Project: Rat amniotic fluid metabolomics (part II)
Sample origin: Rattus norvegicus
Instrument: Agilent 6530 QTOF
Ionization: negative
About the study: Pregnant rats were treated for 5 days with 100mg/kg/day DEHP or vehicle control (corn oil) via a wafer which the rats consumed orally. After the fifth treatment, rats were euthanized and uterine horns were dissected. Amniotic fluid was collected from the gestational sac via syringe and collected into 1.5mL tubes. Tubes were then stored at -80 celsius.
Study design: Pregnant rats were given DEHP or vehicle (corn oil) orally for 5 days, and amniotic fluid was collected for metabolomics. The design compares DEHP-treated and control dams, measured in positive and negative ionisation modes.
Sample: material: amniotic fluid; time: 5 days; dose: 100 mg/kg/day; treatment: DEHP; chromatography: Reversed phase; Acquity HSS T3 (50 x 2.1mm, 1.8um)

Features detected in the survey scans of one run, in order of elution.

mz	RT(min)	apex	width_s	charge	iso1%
279.058	6.28	1.4e3	5	-	-
301.040	6.29	9.6e2	6	-	-
158.082	6.30	2.7e3	7	-	-
199.056	6.35	1.7e3	7	-	-
429.116	6.36	2.2e3	6	1	21
397.105	6.36	2.0e3	6	1	21
317.076	6.45	1.5e3	7	-	-
215.032	6.45	1.1e3	76	-	-
197.023	6.50	1.1e3	20	-	-
235.924	6.51	1.0e3	15	-	-
304.914	6.54	1.8e3	188	-	-
166.924	6.54	1.8e3	208	-	-
189.044	6.58	1.0e3	6	-	-
283.133	6.60	2.7e3	7	-	-
381.111	6.60	1.9e3	6	-	-
403.096	6.60	1.4e3	7	-	-
413.121	6.61	3.0e3	6	-	-
982.991	6.65	3.8e3	9	1	23
241.119	6.66	9.4e2	6	-	-
283.081	6.67	1.2e3	3	-	-
197.022	6.68	1.0e3	4	-	-
273.092	6.73	1.7e3	7	-	-
300.902	6.75	1.1e3	55	-	-
172.097	6.80	3.2e3	7	1	16
179.054	6.80	9.4e2	17	-	-
191.020	6.84	9.7e2	12	-	-
164.928	6.87	4.3e3	224	-	-
140.986	6.87	4.3e3	293	-	-
197.023	6.88	1.1e3	17	-	-
192.066	6.90	2.5e3	7	-	-
256.955	6.95	9.7e2	73	-	-
161.047	6.95	1.1e3	41	-	-
199.010	6.97	2.1e3	5	-	-
268.065	6.97	1.6e3	13	-	-
232.916	6.99	1.9e3	111	-	-
138.019	7.01	1.5e3	5	-	-
223.015	7.02	9.6e2	7	-	-
233.042	7.06	2.1e3	8	-	-
211.061	7.06	1.8e3	6	-	-
130.963	7.06	1.0e3	11	-	-
